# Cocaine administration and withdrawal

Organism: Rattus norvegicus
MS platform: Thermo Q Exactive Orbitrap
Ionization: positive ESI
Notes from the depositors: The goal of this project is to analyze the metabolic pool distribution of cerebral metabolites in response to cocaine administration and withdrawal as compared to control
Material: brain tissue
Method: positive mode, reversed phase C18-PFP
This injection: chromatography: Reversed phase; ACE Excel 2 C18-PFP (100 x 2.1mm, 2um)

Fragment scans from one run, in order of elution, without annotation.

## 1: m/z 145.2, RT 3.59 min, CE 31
85.1 (100)
86.1 (6)
98.2 (1)
99.1 (4)
103.2 (4)
125.9 (1)
127.1 (54)

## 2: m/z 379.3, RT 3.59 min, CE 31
244.2 (2)
245.2 (1)
318.0 (2)
360.2 (3)
361.4 (3)
362.1 (59)
370.6 (100)
371.2 (2)

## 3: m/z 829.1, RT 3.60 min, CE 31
647.5 (8)
687.7 (7)
695.4 (3)
708.0 (27)
709.3 (3)
712.3 (9)
713.3 (4)
753.2 (42)
779.3 (6)
781.4 (53)
782.5 (3)
798.6 (9)
799.8 (3)
800.6 (2)
803.2 (100)
810.8 (6)
811.9 (6)
812.6 (26)

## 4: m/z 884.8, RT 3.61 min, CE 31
757.6 (16)
758.5 (5)
792.7 (59)
795.0 (37)
796.0 (6)
809.1 (13)
825.2 (3)
825.9 (4)
828.0 (28)
838.9 (5)
839.9 (19)
840.6 (7)
841.3 (100)
842.8 (5)
843.7 (4)
858.3 (9)
859.5 (18)
861.3 (4)

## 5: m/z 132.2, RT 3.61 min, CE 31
86.2 (100)

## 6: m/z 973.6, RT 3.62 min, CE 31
316.1 (9)
705.2 (9)
725.4 (8)
785.0 (6)
785.9 (4)
808.7 (10)
831.7 (17)
832.4 (11)
837.7 (19)
838.6 (4)
866.4 (4)
869.6 (100)
870.8 (5)
875.5 (40)
935.8 (4)
945.6 (4)
946.6 (3)
951.4 (12)

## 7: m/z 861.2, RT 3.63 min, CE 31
557.6 (79)
558.6 (9)
656.9 (10)
729.8 (10)
766.5 (8)
771.1 (100)
772.1 (14)
793.3 (7)
798.6 (17)
799.3 (11)
803.4 (11)
804.5 (7)
813.5 (6)
814.6 (38)
821.8 (13)
834.8 (9)
838.9 (8)
843.7 (18)

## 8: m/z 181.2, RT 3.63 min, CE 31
133.1 (60)
134.1 (100)
135.1 (25)
136.2 (2)
149.0 (9)
161.0 (2)
162.0 (3)
163.0 (3)

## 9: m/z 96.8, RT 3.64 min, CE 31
55.2 (53)
56.1 (8)
67.2 (18)
68.0 (10)
69.0 (100)
79.1 (43)
97.2 (18)

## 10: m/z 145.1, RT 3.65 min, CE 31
85.1 (100)
86.2 (6)
98.0 (1)
99.1 (5)
103.2 (6)
126.0 (2)
127.1 (55)

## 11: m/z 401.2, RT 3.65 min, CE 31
229.6 (2)
251.6 (2)
273.5 (2)
295.4 (4)
339.5 (1)
370.8 (1)
384.2 (98)
392.7 (100)

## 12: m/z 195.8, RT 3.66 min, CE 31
89.1 (4)
133.2 (4)
134.2 (3)
135.2 (4)
137.1 (6)
138.2 (3)
149.1 (4)
150.2 (4)
151.1 (4)
153.1 (4)
154.2 (11)
163.2 (14)
164.0 (100)
167.1 (4)
168.0 (3)
177.1 (14)
178.1 (22)
179.2 (3)

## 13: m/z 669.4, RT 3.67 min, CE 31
282.1 (1)
310.1 (4)
381.0 (6)
409.1 (9)
410.0 (2)
428.9 (2)
587.5 (8)
607.4 (10)
608.1 (2)
609.3 (1)
623.1 (2)
627.3 (8)
628.3 (3)
632.3 (100)
633.7 (4)
634.6 (1)
649.8 (6)
658.5 (1)

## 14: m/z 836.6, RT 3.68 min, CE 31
734.1 (1)
790.1 (100)
811.8 (3)
814.4 (1)

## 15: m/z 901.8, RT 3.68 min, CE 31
626.1 (23)
723.4 (15)
724.0 (14)
752.2 (66)
775.5 (11)
776.2 (24)
778.9 (12)
785.2 (100)
786.5 (16)
813.4 (15)
814.5 (15)
843.5 (28)
851.0 (18)
860.0 (27)
860.7 (14)
872.3 (63)
884.0 (12)
885.5 (10)

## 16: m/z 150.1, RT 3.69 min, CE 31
107.0 (10)
121.1 (4)
122.1 (13)
123.2 (14)
130.0 (10)
131.1 (74)
132.1 (100)
133.2 (16)
148.1 (3)
150.2 (16)

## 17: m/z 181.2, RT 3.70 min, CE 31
132.2 (4)
133.2 (64)
134.1 (100)
135.1 (26)
136.1 (2)
149.1 (5)
160.9 (3)
162.0 (4)
163.1 (3)

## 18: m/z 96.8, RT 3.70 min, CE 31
55.1 (45)
66.8 (41)
68.2 (30)
69.1 (100)
78.8 (11)

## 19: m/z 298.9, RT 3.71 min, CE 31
149.2 (7)
150.1 (100)

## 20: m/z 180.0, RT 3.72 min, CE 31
59.1 (2)
119.1 (6)
121.1 (8)
122.2 (1)
131.3 (1)
132.1 (19)
133.1 (92)
134.1 (82)
135.2 (14)
138.2 (2)
146.9 (1)
151.1 (4)
152.2 (5)
160.2 (1)
161.1 (48)
162.2 (20)
163.1 (100)

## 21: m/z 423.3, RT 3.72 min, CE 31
133.1 (1)
177.1 (1)
221.2 (1)
229.5 (4)
243.1 (1)
251.6 (6)
273.5 (6)
295.5 (3)
317.5 (3)
339.3 (1)
361.6 (3)
362.2 (3)
370.6 (2)
392.5 (1)
404.2 (5)
406.1 (100)
406.8 (14)
414.7 (58)

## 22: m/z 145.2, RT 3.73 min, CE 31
85.1 (100)
86.2 (7)
98.1 (1)
99.1 (5)
101.0 (1)
103.1 (6)
127.0 (56)

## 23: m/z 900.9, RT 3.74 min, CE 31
544.5 (18)
592.8 (17)
640.6 (16)
649.5 (24)
691.4 (23)
700.1 (42)
717.9 (16)
726.7 (64)
735.6 (30)
783.1 (34)
792.1 (40)
821.4 (17)
848.6 (20)
859.9 (100)
863.1 (23)
863.8 (90)
867.2 (38)
886.5 (19)

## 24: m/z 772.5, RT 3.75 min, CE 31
535.6 (9)
592.9 (7)
596.4 (29)
640.7 (8)
649.5 (10)
691.8 (8)
699.8 (12)
716.2 (8)
716.8 (11)
717.5 (9)
719.4 (100)
720.3 (35)
727.1 (7)
735.6 (9)
738.9 (15)
741.8 (16)
743.2 (23)
746.0 (11)

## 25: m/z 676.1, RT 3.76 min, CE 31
424.1 (15)
433.4 (15)
484.8 (14)
535.8 (26)
544.4 (74)
556.4 (12)
566.1 (20)
593.1 (37)
598.0 (14)
599.6 (100)
604.2 (19)
607.7 (14)
617.0 (28)
618.0 (40)
633.6 (22)
637.1 (24)
640.8 (11)
652.6 (18)

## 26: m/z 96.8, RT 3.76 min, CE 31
55.2 (38)
57.3 (9)
67.3 (19)
68.9 (100)
69.9 (9)
78.1 (4)
79.1 (42)
88.8 (15)

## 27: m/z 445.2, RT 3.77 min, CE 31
133.1 (1)
207.4 (1)
221.1 (1)
229.5 (3)
243.0 (1)
251.6 (9)
264.9 (2)
273.4 (6)
295.4 (5)
317.5 (2)
339.5 (2)
384.3 (1)
392.7 (3)
414.7 (3)
428.3 (100)
436.7 (35)

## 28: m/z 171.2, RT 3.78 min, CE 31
72.0 (11)
89.1 (100)
153.0 (2)

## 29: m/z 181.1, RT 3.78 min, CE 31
132.3 (5)
133.2 (62)
134.1 (100)
135.1 (23)
136.1 (2)
138.2 (1)
149.0 (12)
160.9 (2)
162.0 (4)
163.0 (4)

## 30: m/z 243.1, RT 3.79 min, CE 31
172.1 (100)
173.1 (11)
190.2 (1)
198.1 (73)
199.1 (8)
200.1 (68)
201.1 (7)
216.0 (12)
217.1 (2)
225.3 (5)
226.0 (22)
227.1 (4)
243.1 (15)

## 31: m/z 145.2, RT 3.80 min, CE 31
85.1 (100)
86.1 (7)
99.1 (5)
101.0 (1)
103.1 (5)
127.0 (57)

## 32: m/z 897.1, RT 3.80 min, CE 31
823.2 (50)
854.7 (50)
855.7 (83)
862.8 (57)
864.3 (84)
865.0 (63)
869.6 (58)
871.8 (100)
873.4 (95)
874.2 (75)
877.7 (69)
878.7 (75)
880.0 (54)
880.9 (71)
881.9 (52)
882.6 (62)
886.3 (59)
887.4 (84)

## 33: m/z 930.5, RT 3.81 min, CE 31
374.1 (68)
445.3 (20)
473.1 (85)
474.1 (17)
542.1 (35)
560.2 (100)
561.1 (16)
790.1 (14)
790.8 (18)
811.9 (31)
864.1 (27)
864.8 (65)
868.7 (50)
869.5 (17)
911.9 (42)
912.7 (24)
913.7 (16)
915.1 (15)

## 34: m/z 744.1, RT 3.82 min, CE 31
245.1 (42)
374.2 (85)
427.2 (10)
443.1 (12)
445.2 (16)
473.1 (100)
474.2 (23)
542.2 (18)
543.4 (12)
560.2 (92)
561.3 (26)
632.3 (29)
649.6 (14)
684.1 (13)
684.7 (12)
691.6 (34)
695.3 (31)
716.4 (42)

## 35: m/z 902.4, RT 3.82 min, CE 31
725.4 (13)
726.4 (11)
727.2 (6)
733.3 (26)
773.9 (6)
774.9 (11)
783.0 (55)
792.3 (8)
806.8 (26)
807.4 (7)
842.9 (7)
856.4 (100)
859.9 (7)
863.5 (11)
883.1 (9)
886.2 (6)
889.0 (6)
892.3 (7)

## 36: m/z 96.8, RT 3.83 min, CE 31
55.0 (27)
68.0 (5)
69.2 (100)
78.4 (12)
79.2 (23)
80.9 (4)
87.1 (5)

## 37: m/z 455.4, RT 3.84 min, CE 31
156.1 (42)
180.2 (9)
198.2 (9)
208.1 (3)
226.1 (5)
254.2 (8)
283.2 (7)
300.2 (9)
353.3 (13)
381.2 (4)
409.3 (100)
410.3 (48)
411.3 (30)
412.4 (6)
436.2 (4)
437.4 (5)
438.3 (3)
443.1 (5)

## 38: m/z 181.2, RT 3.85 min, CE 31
132.1 (3)
133.1 (62)
134.1 (100)
135.1 (27)
136.2 (2)
149.1 (10)
161.0 (2)
162.0 (4)
163.1 (3)

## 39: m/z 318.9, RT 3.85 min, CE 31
141.2 (17)
167.3 (16)
198.0 (8)
199.2 (13)
260.2 (10)
261.1 (13)
263.2 (10)
272.2 (51)
273.2 (26)
277.1 (22)
278.1 (13)
286.1 (14)
287.1 (9)
290.2 (16)
298.4 (8)
300.2 (100)
301.3 (51)
302.3 (10)

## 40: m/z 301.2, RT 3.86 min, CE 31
133.1 (77)
134.1 (100)
135.2 (2)
270.3 (4)
271.3 (11)

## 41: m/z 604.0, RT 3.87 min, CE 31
301.0 (25)
302.1 (100)
303.1 (62)
304.2 (9)
456.2 (5)
516.1 (6)
517.1 (5)
558.8 (5)
566.4 (5)
573.2 (6)
574.1 (17)
575.3 (6)
582.3 (6)
584.2 (7)
585.6 (6)
586.4 (10)
587.4 (8)
590.1 (10)

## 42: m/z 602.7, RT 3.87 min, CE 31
429.0 (28)
433.4 (45)
471.2 (34)
496.7 (30)
521.1 (65)
541.1 (32)
544.8 (34)
556.4 (30)
559.4 (42)
570.7 (41)
571.5 (58)
572.6 (31)
575.2 (56)
579.6 (55)
583.3 (69)
584.3 (100)
585.3 (32)
587.2 (32)

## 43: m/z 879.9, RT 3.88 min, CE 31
592.9 (12)
649.6 (20)
700.1 (18)
717.9 (12)
726.5 (15)
727.2 (19)
735.4 (12)
783.7 (15)
791.9 (12)
792.5 (25)
834.5 (49)
838.0 (100)
839.3 (16)
845.9 (21)
848.6 (25)
861.0 (17)
866.5 (57)
867.2 (56)

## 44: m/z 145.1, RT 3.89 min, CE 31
85.1 (100)
86.1 (6)
98.4 (2)
99.1 (4)
101.1 (1)
103.1 (6)
127.1 (52)

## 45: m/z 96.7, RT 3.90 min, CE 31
55.2 (34)
69.1 (100)
79.0 (53)
81.1 (4)
82.2 (10)
97.0 (16)

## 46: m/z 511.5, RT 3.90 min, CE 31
177.1 (6)
207.8 (4)
221.1 (8)
229.6 (15)
243.3 (5)
251.7 (13)
265.1 (5)
273.1 (4)
273.8 (13)
295.4 (14)
317.5 (8)
339.6 (4)
449.5 (4)
458.8 (13)
480.8 (14)
493.6 (7)
494.3 (100)
502.7 (12)

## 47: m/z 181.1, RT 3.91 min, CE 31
132.3 (5)
133.2 (65)
134.1 (100)
135.1 (21)
136.2 (1)
138.2 (1)
149.0 (14)
160.9 (2)
162.0 (4)
163.1 (4)
164.1 (1)

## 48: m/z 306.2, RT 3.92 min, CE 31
146.1 (3)
201.1 (4)
228.1 (5)
242.1 (5)
244.2 (1)
260.1 (9)
261.2 (1)
270.1 (2)
288.1 (100)
289.2 (11)

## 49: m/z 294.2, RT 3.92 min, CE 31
120.0 (8)
230.2 (1)
258.1 (16)
259.1 (4)
276.1 (100)
277.1 (8)

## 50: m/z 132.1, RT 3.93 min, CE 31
86.1 (100)
103.1 (1)
113.1 (2)
114.1 (2)

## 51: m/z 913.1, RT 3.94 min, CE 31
708.3 (100)
709.4 (42)
720.5 (14)
792.3 (18)
803.3 (40)
804.4 (13)
865.2 (10)
867.2 (15)
868.0 (11)
876.8 (10)
887.5 (19)
888.5 (21)
889.6 (14)
890.8 (12)
897.0 (11)
898.0 (14)
899.0 (10)
901.2 (11)

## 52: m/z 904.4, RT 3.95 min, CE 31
316.2 (19)
677.3 (4)
720.4 (33)
721.4 (6)
758.4 (15)
776.3 (70)
777.4 (8)
789.2 (4)
829.5 (5)
859.4 (14)
871.4 (8)
872.6 (3)
880.8 (9)
881.6 (3)
885.9 (3)
886.6 (3)
889.4 (100)
890.5 (14)

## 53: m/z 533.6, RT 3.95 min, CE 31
177.1 (6)
207.5 (5)
221.1 (10)
229.5 (16)
243.2 (6)
251.6 (19)
265.0 (9)
273.6 (26)
295.4 (15)
317.4 (9)
339.6 (5)
471.7 (8)
480.9 (16)
493.9 (5)
502.9 (22)
516.2 (100)
516.8 (20)
524.7 (16)

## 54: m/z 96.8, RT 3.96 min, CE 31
55.0 (26)
67.1 (4)
68.3 (6)
69.3 (100)
79.1 (33)
80.2 (11)
97.1 (6)

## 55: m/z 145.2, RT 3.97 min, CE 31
85.1 (100)
86.1 (6)
98.1 (1)
99.1 (4)
101.0 (1)
103.1 (5)
127.1 (53)

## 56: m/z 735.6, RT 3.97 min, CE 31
245.2 (3)
358.1 (5)
640.9 (5)
641.8 (5)
664.7 (3)
675.0 (8)
688.2 (4)
694.2 (6)
698.9 (28)
702.8 (6)
703.4 (100)
704.8 (5)
720.4 (4)
721.2 (4)
722.1 (7)
723.5 (3)
726.1 (9)
726.7 (23)

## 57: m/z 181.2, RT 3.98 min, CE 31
123.1 (1)
132.2 (4)
133.2 (60)
134.1 (100)
135.1 (26)
136.1 (2)
149.0 (15)
161.0 (2)
162.0 (3)
163.0 (5)
164.1 (1)

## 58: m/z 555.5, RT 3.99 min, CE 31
177.0 (8)
207.5 (6)
221.1 (16)
229.7 (19)
251.7 (18)
265.1 (8)
273.6 (21)
295.5 (16)
317.4 (5)
339.6 (6)
353.0 (6)
357.3 (13)
480.8 (6)
494.2 (6)
502.9 (18)
524.8 (23)
537.8 (19)
538.4 (100)

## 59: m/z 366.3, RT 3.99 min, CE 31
229.3 (2)
231.2 (1)
246.3 (2)
249.2 (1)
264.3 (9)
265.3 (1)
292.2 (4)
293.3 (8)
294.3 (1)
305.4 (4)
306.4 (1)
320.3 (100)
321.3 (21)
322.3 (7)
323.3 (1)

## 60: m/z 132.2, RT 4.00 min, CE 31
86.1 (100)
103.1 (1)
113.1 (2)
114.1 (1)
